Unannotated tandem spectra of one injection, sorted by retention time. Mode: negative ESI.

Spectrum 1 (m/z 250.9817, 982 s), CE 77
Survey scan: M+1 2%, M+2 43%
(55.5709, 100)
(59.9683, 99)
(115.4190, 93)
(149.4756, 90)

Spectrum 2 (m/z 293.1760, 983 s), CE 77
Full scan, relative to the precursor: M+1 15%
(93.9153, 9)
(102.8991, 10)
(158.9179, 9)
(192.1169, 9)
(220.1473, 48)
(221.1552, 100)
(236.1048, 58)
(274.8804, 40)

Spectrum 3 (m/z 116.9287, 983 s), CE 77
(46.1865, 2)
(47.8219, 1)
(73.0297, 6)
(76.1153, 1)
(99.9259, 39)
(116.9287, 100)

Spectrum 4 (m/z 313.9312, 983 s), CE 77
(50.8460, 6)
(61.9884, 100)
(66.6131, 6)
(72.6998, 6)
(110.3741, 7)
(123.5194, 6)
(197.3882, 6)

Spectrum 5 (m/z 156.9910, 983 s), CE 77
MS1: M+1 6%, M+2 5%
(59.0140, 100)
(59.0172, 13)
(97.9362, 11)
(129.8873, 9)

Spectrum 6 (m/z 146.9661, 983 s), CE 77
(61.9884, 100)
(72.2062, 5)
(86.9345, 5)
(108.3697, 5)
(118.3906, 6)

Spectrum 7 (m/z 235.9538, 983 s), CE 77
(54.2127, 68)
(59.0138, 100)
(131.6989, 73)
(145.8840, 76)

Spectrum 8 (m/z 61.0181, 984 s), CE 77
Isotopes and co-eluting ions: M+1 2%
(60.9932, 1)
(61.0182, 100)

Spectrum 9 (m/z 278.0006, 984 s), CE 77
(50.2170, 88)
(85.5562, 94)
(99.6348, 88)
(123.7327, 94)
(182.2063, 100)

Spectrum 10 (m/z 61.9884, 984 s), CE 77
(45.9935, 7)
(61.9884, 100)

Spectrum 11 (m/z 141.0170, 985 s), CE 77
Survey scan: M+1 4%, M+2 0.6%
(59.0139, 100)

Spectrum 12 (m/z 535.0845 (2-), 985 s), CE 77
(123.8260, 84)
(158.9249, 100)
(168.7460, 66)
(222.4705, 69)
(314.8091, 74)

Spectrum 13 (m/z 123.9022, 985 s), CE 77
(41.0147, 11)
(82.0419, 13)
(123.9023, 100)

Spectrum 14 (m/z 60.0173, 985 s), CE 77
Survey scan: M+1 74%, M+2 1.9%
(60.0173, 100)

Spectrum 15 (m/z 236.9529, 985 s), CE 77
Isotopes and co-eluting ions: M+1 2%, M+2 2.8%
(76.9698, 6)
(81.9014, 4)
(99.9261, 41)
(100.9345, 6)
(116.9287, 100)
(162.9157, 6)

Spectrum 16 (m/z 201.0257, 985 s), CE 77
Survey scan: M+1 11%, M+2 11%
(53.0539, 4)
(59.0139, 100)
(66.9091, 4)
(134.8527, 5)
(201.0260, 8)

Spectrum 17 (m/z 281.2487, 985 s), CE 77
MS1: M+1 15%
(50.1427, 17)
(71.6373, 17)
(76.2881, 19)
(100.8856, 18)
(125.1607, 21)
(136.6410, 18)
(159.6349, 20)
(184.3306, 19)
(220.7408, 19)
(242.5838, 18)
(281.2472, 100)

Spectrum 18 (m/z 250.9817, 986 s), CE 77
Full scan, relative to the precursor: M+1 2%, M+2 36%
(83.3389, 100)
(127.6132, 98)
(167.5369, 88)
(174.0598, 90)
(181.6536, 97)

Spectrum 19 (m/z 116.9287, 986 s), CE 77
(68.0683, 2)
(73.0296, 5)
(77.9252, 1)
(99.9259, 37)
(116.9287, 100)

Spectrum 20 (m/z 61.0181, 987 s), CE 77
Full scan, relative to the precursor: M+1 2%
(60.9933, 1)
(61.0182, 100)

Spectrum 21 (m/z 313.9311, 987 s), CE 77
(59.8067, 8)
(61.9885, 100)
(80.5393, 7)
(83.2399, 7)
(88.8328, 7)
(119.4635, 7)
(204.3262, 7)

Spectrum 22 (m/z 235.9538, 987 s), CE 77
(59.0140, 100)
(61.9887, 63)
(77.4880, 48)

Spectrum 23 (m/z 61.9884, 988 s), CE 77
(45.9935, 7)
(61.9885, 100)

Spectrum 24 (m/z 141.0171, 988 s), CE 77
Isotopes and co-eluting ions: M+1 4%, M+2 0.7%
(59.0139, 100)

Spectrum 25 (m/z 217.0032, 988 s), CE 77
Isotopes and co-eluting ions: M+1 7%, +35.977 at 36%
(59.0139, 100)
(63.8561, 5)
(66.5582, 6)
(174.9926, 31)
(217.0041, 8)

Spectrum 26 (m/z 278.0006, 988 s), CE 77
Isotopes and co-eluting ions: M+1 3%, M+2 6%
(61.9885, 100)
(99.3094, 81)
(112.3003, 75)
(122.4361, 84)
(160.6381, 94)
(251.9736, 88)

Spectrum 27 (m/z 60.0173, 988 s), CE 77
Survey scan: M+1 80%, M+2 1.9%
(59.0141, 1)
(60.0173, 100)

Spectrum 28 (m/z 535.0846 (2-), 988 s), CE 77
(328.8358, 100)
(609.1274, 99)

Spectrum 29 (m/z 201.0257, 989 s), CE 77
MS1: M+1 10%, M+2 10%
(59.0139, 100)
(83.9363, 6)
(86.8643, 4)
(99.0712, 4)
(201.0264, 7)

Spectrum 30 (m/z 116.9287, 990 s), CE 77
(73.0295, 5)
(99.0085, 1)
(99.9259, 35)
(116.9288, 100)

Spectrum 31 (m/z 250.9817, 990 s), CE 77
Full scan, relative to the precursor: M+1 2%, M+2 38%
(60.6162, 78)
(62.8297, 96)
(74.4443, 83)
(86.7315, 77)
(104.0024, 86)
(120.5140, 86)
(127.1815, 98)
(135.3351, 94)
(158.1322, 100)

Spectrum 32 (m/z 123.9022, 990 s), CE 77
(58.3593, 10)
(82.0414, 10)
(90.5302, 9)
(123.9022, 100)

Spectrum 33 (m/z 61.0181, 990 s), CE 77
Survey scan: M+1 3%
(61.0182, 100)

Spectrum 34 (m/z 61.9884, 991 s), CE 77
(45.9935, 7)
(61.9884, 100)

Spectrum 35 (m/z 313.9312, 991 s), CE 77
(61.9885, 100)
(67.0501, 9)
(205.7702, 9)
(222.0065, 8)

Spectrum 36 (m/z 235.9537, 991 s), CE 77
(59.0141, 100)
(94.9836, 43)
(232.4416, 44)

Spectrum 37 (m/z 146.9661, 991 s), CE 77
(41.6578, 5)
(61.9885, 100)

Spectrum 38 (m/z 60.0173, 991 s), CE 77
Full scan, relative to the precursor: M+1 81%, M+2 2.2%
(60.0173, 100)

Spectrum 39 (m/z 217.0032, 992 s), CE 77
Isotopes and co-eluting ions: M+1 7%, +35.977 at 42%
(57.9385, 8)
(59.0139, 100)
(73.9280, 8)
(174.9927, 31)
(217.0032, 8)

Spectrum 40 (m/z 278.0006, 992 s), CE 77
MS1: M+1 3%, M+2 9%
(104.1595, 89)
(219.7383, 100)

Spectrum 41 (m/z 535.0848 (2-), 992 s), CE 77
(137.3174, 87)
(156.9604, 95)
(180.7347, 84)
(285.9308, 100)
(558.0991, 92)
(603.2518, 82)

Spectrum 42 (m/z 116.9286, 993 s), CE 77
(73.0296, 5)
(73.0343, 2)
(81.0484, 1)
(99.9259, 36)
(116.9286, 100)

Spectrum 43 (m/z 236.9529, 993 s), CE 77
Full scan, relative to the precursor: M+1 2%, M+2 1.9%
(99.9258, 25)
(100.9339, 6)
(116.9286, 100)
(200.9469, 3)

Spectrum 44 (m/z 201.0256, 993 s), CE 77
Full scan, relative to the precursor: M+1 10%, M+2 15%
(59.0139, 100)
(121.0942, 4)
(157.0365, 4)
(186.9199, 4)
(201.0256, 6)

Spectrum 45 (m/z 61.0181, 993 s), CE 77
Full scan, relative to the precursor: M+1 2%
(60.9934, 1)
(61.0182, 100)

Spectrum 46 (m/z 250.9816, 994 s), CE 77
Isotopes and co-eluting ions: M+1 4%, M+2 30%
(55.3351, 76)
(55.8051, 77)
(59.2508, 83)
(60.9305, 83)
(186.1545, 89)
(196.9951, 100)

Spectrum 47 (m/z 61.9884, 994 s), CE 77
(45.9935, 6)
(61.9884, 100)

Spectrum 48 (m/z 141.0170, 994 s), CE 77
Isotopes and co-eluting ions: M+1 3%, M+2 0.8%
(59.0139, 100)

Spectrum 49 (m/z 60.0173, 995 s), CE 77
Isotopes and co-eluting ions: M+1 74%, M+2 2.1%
(60.0173, 100)

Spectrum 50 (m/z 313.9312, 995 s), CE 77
(61.9885, 100)
(90.1892, 8)
(120.3840, 7)

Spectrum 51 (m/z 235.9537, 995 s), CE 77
(59.0140, 100)
(132.8561, 52)
(147.0485, 58)
(153.5302, 55)
(185.6947, 57)
(187.4703, 66)

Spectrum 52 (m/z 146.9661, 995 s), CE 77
(61.9884, 100)
(83.0989, 6)
(98.0257, 7)
(119.1163, 5)

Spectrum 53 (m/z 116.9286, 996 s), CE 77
(41.6049, 2)
(73.0296, 4)
(99.9259, 39)
(116.9287, 100)

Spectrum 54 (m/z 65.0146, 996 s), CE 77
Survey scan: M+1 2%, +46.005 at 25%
(48.1604, 2)
(65.0146, 100)

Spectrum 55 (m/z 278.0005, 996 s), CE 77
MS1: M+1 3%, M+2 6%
(54.5858, 91)
(72.9944, 87)
(107.1522, 90)
(126.0879, 100)

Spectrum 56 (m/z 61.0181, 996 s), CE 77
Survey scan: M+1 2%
(60.9932, 1)
(61.0181, 100)

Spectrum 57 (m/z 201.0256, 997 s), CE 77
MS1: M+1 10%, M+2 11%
(55.0176, 4)
(59.0139, 100)
(70.0277, 4)
(157.0375, 5)
(201.0259, 6)

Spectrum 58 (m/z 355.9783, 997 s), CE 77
(52.0190, 26)
(61.9885, 100)
(67.9923, 24)
(160.0395, 27)
(189.9941, 24)

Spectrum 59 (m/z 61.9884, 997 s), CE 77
(45.9935, 7)
(61.9884, 100)

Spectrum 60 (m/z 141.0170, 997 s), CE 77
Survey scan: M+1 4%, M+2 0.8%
(59.0139, 100)

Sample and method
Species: Escherichia coli
Acquired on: Thermo Orbitrap Exploris 240
Strain: clinical isolate
Dose: 4x MIC
Material: bacterial cell pellet
Time: 0 h
Title: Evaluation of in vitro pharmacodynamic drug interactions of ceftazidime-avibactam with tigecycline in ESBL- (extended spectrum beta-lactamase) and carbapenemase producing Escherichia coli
